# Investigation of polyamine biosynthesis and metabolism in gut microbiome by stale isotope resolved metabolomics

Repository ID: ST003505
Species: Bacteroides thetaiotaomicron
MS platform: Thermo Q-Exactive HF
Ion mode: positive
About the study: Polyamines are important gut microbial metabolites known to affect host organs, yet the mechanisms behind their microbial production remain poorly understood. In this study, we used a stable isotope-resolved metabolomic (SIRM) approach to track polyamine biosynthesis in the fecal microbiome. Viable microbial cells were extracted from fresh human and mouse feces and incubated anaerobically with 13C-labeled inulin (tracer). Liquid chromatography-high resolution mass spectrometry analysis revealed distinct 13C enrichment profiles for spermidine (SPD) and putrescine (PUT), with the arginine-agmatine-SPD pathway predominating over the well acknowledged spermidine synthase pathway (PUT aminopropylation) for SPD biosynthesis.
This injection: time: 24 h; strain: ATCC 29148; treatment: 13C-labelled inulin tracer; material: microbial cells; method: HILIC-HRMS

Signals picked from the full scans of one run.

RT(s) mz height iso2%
117 315.706 3.1e5 -
117 359.371 2.8e5 -
117 488.301 2.0e5 -
117 429.308 2.9e5 -
117 399.311 2.7e5 -
118 304.872 2.2e5 -
118 224.063 1.9e5 -
119 223.064 1.4e6 -
119 225.061 1.9e5 -
119 393.286 2.3e6 -
119 421.317 9.5e5 -
119 558.329 5.8e5 -
119 318.104 4.7e5 -
119 376.260 3.9e5 -
119 332.120 2.5e5 -
119 357.300 2.4e5 -
120 330.264 3.4e5 -
120 449.274 2.8e5 -
120 313.274 2.2e5 -
120 340.212 2.2e5 -
120 368.316 2.0e5 -
120 324.217 2.7e6 -
120 280.163 1.6e6 -
120 308.134 9.8e5 -
120 265.196 8.2e5 -
120 153.091 6.1e5 -
120 272.222 5.4e5 -
120 173.133 5.0e5 -
120 191.143 5.0e5 -
120 347.290 4.5e5 -
120 336.165 4.2e5 -
120 311.314 3.1e5 -
120 163.148 2.8e5 -
120 386.327 2.6e5 -
120 404.220 2.3e5 -
120 550.792 2.2e5 -
121 336.326 1.9e6 -
121 149.023 1.9e6 -
121 352.321 7.9e5 -
121 205.086 6.4e5 -
121 473.264 5.3e5 -
121 209.178 3.9e5 -
121 358.259 3.9e5 -
121 296.259 3.4e5 -
121 444.380 3.2e5 -
121 159.065 2.8e5 -
121 663.350 2.7e5 -
121 403.353 2.7e5 -
121 211.169 2.0e5 -
122 209.154 1.1e6 -
122 427.291 7.5e5 -
122 485.359 6.9e5 -
122 344.254 4.3e5 -
122 352.246 4.1e5 -
122 441.308 3.5e5 -
122 373.306 3.5e5 -
122 437.194 3.1e5 -
122 241.155 2.9e5 -
122 242.212 2.6e5 -
122 330.228 2.4e5 -
122 95.086 2.3e5 -
122 362.759 2.3e5 -
122 340.348 1.1e6 -
122 675.676 9.6e5 -
122 330.239 5.9e5 -
122 107.086 3.4e5 -
122 242.175 2.6e5 -
122 281.138 2.5e5 -
122 304.866 2.4e5 -
122 367.377 1.9e5 -
123 172.133 2.5e6 -
123 284.295 2.1e6 -
123 376.223 1.7e6 -
123 360.238 1.6e6 -
123 278.186 9.2e5 -
123 198.185 6.0e5 -
123 434.244 5.8e5 -
123 619.614 4.7e5 -
123 391.284 3.6e5 -
123 354.337 3.5e5 -
123 254.212 3.4e5 -
123 125.096 3.2e5 -
123 574.287 3.2e5 -
123 273.181 2.8e5 -
123 155.107 2.4e5 -
123 332.288 2.4e5 -
123 401.276 2.3e5 -
123 473.278 2.2e5 -
123 621.628 2.2e5 -
123 277.143 2.0e5 -
124 208.170 6.7e5 -
124 674.385 3.8e5 -
124 256.227 3.1e5 -
124 338.317 2.7e5 -
124 299.306 2.4e5 -
124 295.154 2.3e5 -
124 352.221 2.2e5 -
124 298.274 2.2e5 -
124 562.822 5.0e5 -
125 390.248 2.6e5 -
125 267.168 2.1e5 -
126 289.249 2.3e6 -
126 273.254 9.3e5 -
126 266.173 5.5e5 -
126 334.310 4.1e5 -
126 338.206 2.9e5 -
126 563.323 2.9e5 -
126 350.207 2.3e5 -
127 346.223 2.7e6 -
127 360.195 2.6e6 -
127 342.239 2.2e6 -
127 256.264 1.8e6 -
127 439.291 1.8e6 -
127 316.223 1.8e6 -
127 280.264 1.6e6 -
127 326.705 1.3e6 -
127 310.311 1.3e6 -
127 463.255 1.2e6 -
127 279.170 1.0e6 -
127 399.261 5.8e5 -
127 491.287 5.7e5 -
127 337.330 5.1e5 -
127 135.081 4.8e5 -
127 285.298 4.5e5 -
127 109.102 4.4e5 -
127 361.242 3.7e5 -
127 200.165 3.4e5 -
127 418.389 3.2e5 -
127 259.166 2.9e5 -
127 627.350 2.8e5 -
127 154.086 2.7e5 -
127 214.180 2.6e5 -
127 325.249 2.3e5 -
127 236.128 2.2e5 -
127 390.358 2.2e5 -
127 413.276 2.2e5 -
127 515.319 2.1e5 -
127 400.379 2.0e5 -
127 356.218 2.0e5 -
127 520.333 2.0e5 -
127 328.223 2.1e6 -
127 477.271 1.9e6 -
127 652.403 1.1e6 -
127 576.351 6.9e5 -
127 265.155 6.0e5 -
127 540.308 5.8e5 -
127 432.280 5.4e5 -
127 444.282 3.9e5 -
127 461.243 3.6e5 -
127 231.113 3.5e5 -
127 288.679 3.2e5 -
127 310.150 3.0e5 -
127 425.276 3.0e5 -
127 482.298 2.7e5 -
127 619.291 2.4e5 -
127 588.351 2.3e5 -
128 385.245 2.3e6 -
128 530.298 1.3e6 -
128 411.260 7.3e5 -
128 388.254 6.9e5 -
128 302.208 6.1e5 -
128 496.278 4.9e5 -
128 342.203 3.1e5 -
128 419.727 2.6e5 -
128 373.245 2.3e5 -
128 553.335 8.1e5 -
128 635.340 7.0e5 -
128 476.307 3.0e5 -
128 587.288 2.2e5 -
128 706.323 2.1e5 -
129 403.255 3.3e5 -
130 332.218 1.1e6 -
130 582.287 4.0e5 -
130 360.213 4.7e5 -
130 674.351 4.2e5 -
130 430.230 3.9e5 -
130 569.294 2.7e5 -
130 499.253 2.5e5 -
130 317.134 2.4e5 -
130 383.229 2.4e5 -
130 358.217 2.3e5 -
130 427.255 2.2e5 -
130 486.257 2.0e5 -
131 329.182 1.1e6 -
131 485.236 9.3e5 -
131 357.177 8.1e5 -
131 429.235 7.0e5 -
131 364.187 6.8e5 -
131 344.228 6.3e5 -
131 337.679 5.7e5 -
131 365.192 5.5e5 -
131 361.208 5.5e5 -
131 383.204 5.3e5 -
131 419.214 3.7e5 -
131 391.183 3.2e5 -
131 371.193 3.2e5 -
131 526.263 3.1e5 -
131 380.194 3.0e5 -
131 368.230 3.0e5 -
131 571.254 2.9e5 -
